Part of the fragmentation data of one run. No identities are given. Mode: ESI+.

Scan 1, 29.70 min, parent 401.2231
345.1783 999
383.2210 406
346.2176 149
365.2660 94
311.3558 81
384.2769 76
371.3307 53
193.0746 46
312.2828 43
341.3960 39
356.3797 39
392.8643 34

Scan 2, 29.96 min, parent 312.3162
295.2877 999
277.2679 485
294.3229 112
276.2853 61
275.2911 45
295.9532 30

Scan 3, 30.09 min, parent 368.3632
340.3922 999
350.3566 616
351.3706 114
341.4085 93
319.3802 88
326.3407 75
327.2242 70
295.3159 53
324.7321 41
332.4128 39
287.1949 39
296.3084 37
337.3517 37
281.2740 36
106.0176 33
352.2456 31

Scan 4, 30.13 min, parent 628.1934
611.4568 999
371.2053 615
610.5725 556
223.1276 451
593.3115 276
543.4208 202
609.5970 199
445.3065 169
355.0911 168
570.7073 168
592.3445 165
447.3245 148
568.4142 131
552.7913 87
474.3745 84
175.1837 82
572.4844 81
539.5933 79
287.3561 79
569.6513 79
582.8544 76
429.3245 75
240.7454 73
343.3309 66
318.3571 64
389.2272 63
567.4591 62
521.3644 61

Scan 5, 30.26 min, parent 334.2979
317.3385 999
299.2680 301
316.2801 208
264.2623 68
252.2137 59
219.0603 56
149.1187 53
205.1120 52
180.2097 48
182.2301 39
195.0916 34
210.1799 33
260.2455 33
221.1277 31
192.0686 31
151.1666 30

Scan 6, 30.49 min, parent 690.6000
630.5309 999
673.4727 769
672.5098 642
433.1315 579
183.9539 339
381.3459 306
331.2813 280
682.5451 269
383.3987 267
329.1056 244
631.6393 238
632.5878 229
634.5575 218
463.2468 198
645.7165 167
606.4620 166
625.0663 151
483.2525 151
590.5309 145
465.0654 141
431.1779 140
430.2448 138
635.4648 132
432.2986 131
608.4465 129
429.3879 126
330.3192 124
482.2170 122

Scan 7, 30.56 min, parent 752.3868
562.3344 999
530.3138 981
563.3416 217
709.5222 173
695.5023 142
477.3454 123
734.5566 76
694.5521 63
548.3956 59
546.3879 57
468.3527 55
722.2493 53
299.1433 49
184.0782 48
708.4929 39
245.1058 37
340.1591 34
737.4863 33

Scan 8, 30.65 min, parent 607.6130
323.2256 999
341.2361 233
184.0732 193
439.2025 33

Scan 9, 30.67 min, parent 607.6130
323.2729 999
298.3419 775
310.3665 392
607.6114 233
551.4065 137
589.6934 98
590.5371 68
341.2377 65
184.0463 45
549.5529 41
547.4041 39

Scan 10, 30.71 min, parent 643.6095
625.5596 999
626.4915 691
585.3263 663
531.4943 576
607.6428 544
478.7767 434
584.3690 393
360.3171 384
583.7313 359
595.4011 348
523.4540 319
544.4091 277
465.2433 269
369.1992 262
393.3284 258
622.1890 258
571.5065 249
605.4347 245
545.4424 232
512.4172 217
532.2708 210
190.9747 209
227.1939 205
216.0408 198
325.0870 193
322.9866 187
597.6744 186
383.1724 171

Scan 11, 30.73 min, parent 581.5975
298.3101 999
525.1792 302
284.2949 242
337.0242 105
111.0443 93
393.0867 69
469.1190 59
164.9206 58
129.0542 50
520.2878 50
469.3611 41
185.0834 39
419.3489 37
101.0597 35
195.1617 33
95.0865 31

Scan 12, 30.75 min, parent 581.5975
298.3282 999
284.3003 244
525.2413 107
469.3627 55
563.4960 34
523.3773 30

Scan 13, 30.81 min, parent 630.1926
612.5500 999
613.4871 527
595.3768 392
611.7505 265
346.2210 200
373.0712 191
571.5770 180
371.0811 175
540.9957 164
570.3815 141
517.6218 140
556.7989 113
393.2107 111
558.1592 111
224.1224 107
447.2816 105
223.1887 104
621.8311 99
567.4739 97
391.3533 87
369.3594 87
485.4458 86
255.2574 86
345.0612 84
620.8363 82
569.4382 81
332.2735 78
543.5318 77

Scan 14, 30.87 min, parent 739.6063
703.5785 999
721.5498 349
641.4763 288
595.2540 278
679.5607 273
680.6975 192
598.4473 173
455.3633 171
663.5969 166
550.2855 149
358.3970 142
433.5074 126
551.4143 126
619.6554 124
510.4174 123
651.3777 121
635.6304 121
381.1318 114
686.6053 112
723.4404 108
681.7076 102
353.0251 89
545.3015 89
549.5071 88
449.4105 86
521.4249 83
556.6275 81
152.2001 80

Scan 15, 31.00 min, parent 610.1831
355.0699 999
221.0843 246
281.0512 145
285.0096 101
299.0617 100
415.0372 94
400.9843 93
149.0447 92
239.0949 68
266.9989 53
489.0548 38

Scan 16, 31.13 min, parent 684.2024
341.0176 999
359.0285 704
355.0700 656
221.0844 472
429.0885 394
149.0448 262
225.0430 235
285.0098 177
400.9850 170
281.0512 160
239.0950 128
266.9989 110
299.0616 103
207.0322 87
147.0656 79
223.0639 77
475.0023 76
167.0556 46
418.9930 40
295.1014 35

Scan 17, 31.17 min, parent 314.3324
296.2005 999
297.3689 651
258.2839 81
272.1001 75
269.2757 70
149.0925 66
178.0920 65
117.0302 52
103.0401 48
170.1065 45
218.1947 44
268.3277 38
244.2032 38

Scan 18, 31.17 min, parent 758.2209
184.0733 999
281.0511 859
149.0449 729
299.0614 619
341.0176 526
221.0844 411
359.0289 386
225.0429 287
344.9762 274
355.0698 209
415.0374 206
285.0101 160
326.9650 158
147.0657 158
239.0945 145
207.0324 96
266.9979 87
167.0550 66
324.9854 55
429.0847 40
124.9994 37
474.9962 34
496.9599 31

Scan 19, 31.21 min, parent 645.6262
628.6297 999
627.6784 888
184.1572 419
583.4988 317
587.6226 298
619.7317 216
529.4423 211
339.3022 196
609.6100 189
543.4680 177
636.9423 174
461.3755 170
569.6115 152
360.3565 149
586.4820 144
362.2982 143
517.5671 142
465.3179 139
585.8016 136
364.2715 129
601.3739 127
582.6442 122
555.5923 120
457.2565 109
488.4341 108
525.7041 107
621.4952 106
394.3551 104

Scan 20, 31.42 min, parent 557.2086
540.2592 999
539.6287 190
339.9385 156
538.8996 132
183.1832 115
522.6071 37

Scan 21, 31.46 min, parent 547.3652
529.4184 999
530.4359 645
487.4429 349
468.7422 160
511.5115 160
485.4518 118
505.4046 115
503.4163 115
449.4878 113
476.3228 113
484.4770 112
501.4968 107
462.3688 99
489.5554 89
443.3460 76
263.0396 74
164.8653 73
347.2591 72
435.3130 72
488.3312 71
463.2732 64
461.4261 59
538.3709 57
483.3579 57
385.1167 55
447.3950 55
433.4594 55
531.4786 53

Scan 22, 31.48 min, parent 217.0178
155.0401 999
199.0857 670
173.1042 621
157.1499 530
161.1180 185
114.9792 105
129.0312 105
176.1317 87
175.0431 85
157.9888 72
147.0974 71
111.0714 70
158.9893 65
200.1618 61
189.1741 56
133.0853 39
143.1384 39

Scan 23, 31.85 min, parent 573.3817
555.5434 999
556.4489 678
537.1357 506
554.6339 499
485.5805 387
515.4285 365
489.2726 325
513.3015 308
462.4131 215
538.6232 213
529.5082 207
517.3640 172
488.1654 171
557.8275 167
447.5478 160
459.6864 158
287.1855 145
564.6046 145
443.3696 141
552.1722 137
299.0744 128
237.1420 115
531.5030 113
541.4156 109
510.5132 108
501.2534 106
405.4177 106
289.3540 106

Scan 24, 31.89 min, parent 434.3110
417.2010 999
322.8802 900
416.2174 647
349.0776 320
320.8190 289
376.3949 263
325.0551 252
377.4656 244
195.1035 190
374.2943 167
378.3769 155
211.1317 150
391.4303 140
321.7207 139
379.3515 126
389.8859 99
350.1159 95
149.0775 93
208.9749 92
343.3043 90
375.3740 89
388.4300 88
393.0119 82
353.2231 80
140.1345 69
217.1618 64
98.9691 60
170.2094 57

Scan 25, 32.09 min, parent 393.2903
281.1542 999
149.9622 789
148.9394 697
150.9388 657
280.1753 616
375.3301 546
113.0558 401
376.4107 388
279.1283 286
114.0997 233
71.0356 219
166.9479 208
167.9755 181
169.0019 133
263.2833 125
262.1327 120
261.1493 81
109.0825 77
123.1151 71
267.3306 52
115.1113 51
95.0341 48
357.3716 47
207.1650 47
333.2798 46
179.1524 40
235.1412 38
351.3268 38

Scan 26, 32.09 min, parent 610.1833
355.0700 999
221.0844 321
285.0097 203
281.0512 201
149.0449 160
400.9848 155
299.0616 134
239.0948 108
266.9991 108
415.0374 101
418.9953 50
344.9764 43
147.0655 35

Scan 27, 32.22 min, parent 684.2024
341.0175 999
359.0285 757
355.0699 633
221.0843 460
149.0448 315
225.0429 313
429.0881 284
285.0093 201
281.0514 178
400.9844 168
239.0950 154
299.0616 138
207.0324 107
266.9991 102
223.0640 72
147.0654 67
475.0050 53
324.9861 38
418.9933 38
167.0558 35

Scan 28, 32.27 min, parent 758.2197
281.0513 999
184.0734 862
341.0176 704
299.0618 643
149.0450 519
415.0371 510
221.0846 498
359.0284 446
355.0703 432
225.0428 235
429.0879 139
147.0659 138
239.0953 135
344.9771 123
285.0094 107
326.9659 91
207.0331 91
167.0555 76
475.0023 58
267.0013 46
400.9854 46
223.0632 35

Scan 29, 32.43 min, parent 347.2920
347.2964 999
329.4092 399
287.1795 79
262.9439 74
203.1042 69
135.1069 67
148.9750 63
207.2368 63
245.2425 41
290.1682 35
165.1498 35
251.2021 35
155.0847 35
305.2113 33
331.1636 32
289.0127 32
303.2043 30
320.8884 28
205.2362 28
247.3058 26
197.2081 24
189.1621 24
125.0336 18
199.2300 18
288.1968 16
128.8468 16
109.0253 15
291.2217 14

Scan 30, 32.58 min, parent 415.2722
415.2722 999
302.1443 939
301.1411 358
303.1472 286
189.0159 241
190.0194 154
171.0055 147
172.0086 77
326.9662 50
191.0211 42

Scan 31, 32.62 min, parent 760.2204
183.9999 999
505.2387 694
281.0380 404
503.1042 265
431.1447 229
283.0867 208
430.1142 191
429.0572 172
504.2365 161
281.9880 154
743.5200 142
742.7980 134
299.0110 105
675.2095 80
357.1329 68
301.1699 67
355.0787 54
300.0804 40
356.1232 40
343.0620 39
751.8358 38
342.0746 38
418.7644 36
417.1514 36
359.9255 31

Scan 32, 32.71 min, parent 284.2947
267.2614 999
249.2341 417
266.2763 105
247.3068 55
248.2426 32

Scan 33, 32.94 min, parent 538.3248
538.3243 999
104.1068 474
477.2716 325
167.9797 188
184.0732 74
495.2832 37

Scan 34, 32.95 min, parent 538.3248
477.3145 999
521.2325 190
167.8914 129
520.4841 93
478.3132 91
505.1433 60

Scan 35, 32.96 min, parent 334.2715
334.2725 999
316.2990 24
128.9537 23
200.9895 18
97.1013 18
187.1451 18
254.7769 16

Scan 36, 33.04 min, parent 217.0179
155.0569 999
173.0641 863
199.2206 611
157.0125 523
111.0595 173
189.1594 130
129.0394 118
175.1562 111
114.9952 100
147.1744 92
146.1679 79
133.1522 67
172.1415 61
121.0890 55
200.1289 45
173.8206 39
70.9495 36
137.0426 35

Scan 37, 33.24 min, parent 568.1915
519.0818 999
371.0527 464
551.4843 186
507.4149 130
550.5756 103
508.5671 90
549.6337 75
533.4910 57
510.7062 43
355.1392 39
506.4021 37
483.0562 37
525.3190 34

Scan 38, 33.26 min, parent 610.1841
355.0696 999
221.0842 287
285.0094 217
281.0508 184
400.9839 138
149.0447 129
299.0615 120
266.9986 104
415.0367 92
239.0948 76
147.0654 44
418.9958 41
344.9746 31

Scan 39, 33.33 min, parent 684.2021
341.0173 999
359.0283 800
355.0697 640
221.0842 458
429.0878 404
149.0447 283
225.0428 261
281.0509 186
285.0093 177
400.9837 153
239.0950 147
299.0615 108
207.0320 97
147.0656 80
223.0631 71
266.9982 67
475.0032 62
418.9970 46
415.0362 35
167.0556 33

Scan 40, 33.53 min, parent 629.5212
629.5214 999
517.3972 346
431.3367 202
543.4611 90
475.3999 72
487.3987 26
461.3347 25
614.4962 21
557.4745 14
363.2737 13
500.4027 11
556.4697 11

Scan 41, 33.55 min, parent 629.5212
518.4424 999
517.4527 859
431.3407 169
543.4556 163
476.4299 154
475.4449 144
487.5154 70
461.4233 50
363.3048 42

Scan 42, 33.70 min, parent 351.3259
137.1325 999
123.1168 845
183.1380 836
351.3218 803
109.1010 777
95.0853 756
333.3148 648
151.1480 460
113.0597 385
165.1641 370
249.2219 359
179.1788 314
97.1009 310
207.1743 298
111.1167 274
141.0911 254
165.1277 245
315.3051 237
334.3175 209
235.2064 202
316.3084 194
151.1114 182
207.2104 169
221.1907 167
179.1438 160
263.2373 155
123.0808 147
197.1544 144

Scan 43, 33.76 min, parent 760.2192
183.9849 999
505.1697 442
280.9965 325
504.2689 273
431.1227 226
503.2161 204
429.1113 177
283.0734 144
282.0564 134
430.1171 124
299.0580 101
742.6353 98
743.6106 91
341.0060 87
300.9535 53
356.0701 47
342.9840 42
357.0371 40
342.0523 39
741.5236 38
300.0482 38
606.6307 34
522.2982 34
619.9075 33
674.9135 33
219.1352 32
715.5358 32

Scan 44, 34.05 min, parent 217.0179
199.1380 999
155.0206 938
173.0670 675
157.0495 479
175.1376 232
110.9839 143
129.0677 125
161.1992 119
175.9458 106
147.0993 99
123.0426 83
189.0260 50
85.0834 47
129.9700 39
117.0968 33

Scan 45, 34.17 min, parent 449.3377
449.3439 999
431.4204 906
389.3515 281
391.3584 216
432.3384 200
291.3161 121
405.4904 114
413.4880 114
365.1887 104
393.2794 98
407.3588 93
433.4149 84
319.2572 68
122.9801 57
390.3372 55
403.3590 43
303.1844 42
141.1505 38
408.3150 36
237.1498 36
353.3476 35
317.3886 34
337.3830 34
404.4434 31
305.2620 29
207.2138 29
109.1455 28
179.1555 28

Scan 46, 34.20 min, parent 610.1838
355.0698 999
221.0842 323
285.0096 211
281.0509 202
149.0447 140
400.9844 134
299.0617 124
266.9989 114
415.0368 104
239.0951 87
418.9948 43
147.0655 42
344.9773 36

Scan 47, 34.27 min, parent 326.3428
309.3654 999
250.9875 671
291.2436 431
308.2747 338
270.3143 289
267.1003 142
258.3024 131
284.3076 102
256.2510 65
98.9864 61
289.3336 61
266.1731 56
186.2136 51
123.0499 51
241.0970 49
268.2500 46
149.0510 44
164.1853 44
227.1857 43
240.1648 41
183.0982 37
282.1744 33
212.1975 31
271.3124 30

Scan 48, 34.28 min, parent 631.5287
631.5298 999
519.4031 123
518.4007 82
432.3412 29
545.4653 18
433.3403 17
476.4035 14
128.9535 12
431.3321 10
517.3958 10
271.1826 6
198.1375 6
533.2256 5
123.9852 5
484.7672 5
130.0921 5

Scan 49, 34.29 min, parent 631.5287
519.4940 999
518.5170 811
545.5687 159
432.4229 157
433.4362 111
476.4763 94
517.4251 88
431.4708 82
613.5526 80
544.5727 67
614.5366 47
520.5817 46
475.5422 40
543.7936 35
546.9841 35
462.5060 35
365.3618 34

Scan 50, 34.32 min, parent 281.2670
265.2440 999
247.2196 581
264.2595 142
246.2406 57
163.0488 40
226.1599 40
170.0979 39
177.1278 37
128.0398 37
212.2443 36
184.2209 35
198.2200 35
263.2127 33
156.1264 33
149.0483 32
135.1187 32
191.1331 32

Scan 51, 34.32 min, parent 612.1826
357.0673 999
355.0701 610
356.0705 358
221.0841 342
285.0097 172
283.0484 164
281.0508 164
417.0367 161
149.0445 158
223.0816 130
402.9829 130
287.0064 129
299.0622 114
301.0580 107
286.0109 101
239.0962 82
222.0824 68
268.9971 53
420.9903 50
266.9962 48
415.0314 47
151.0412 46
128.9539 46
400.9882 46
300.0607 43
361.0227 42
225.0429 41
241.0905 39

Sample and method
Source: Homo sapiens
MS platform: LTQ Orbitrap Velos
Study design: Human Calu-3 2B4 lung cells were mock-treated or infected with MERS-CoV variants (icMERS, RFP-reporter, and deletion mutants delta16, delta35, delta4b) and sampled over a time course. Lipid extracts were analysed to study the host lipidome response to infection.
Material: Calu-3 2B4 cells
Time: 12 hours
Method: lipidomics, positive mode
Treatment: MERS-CoV delta16 mutant infection
Title: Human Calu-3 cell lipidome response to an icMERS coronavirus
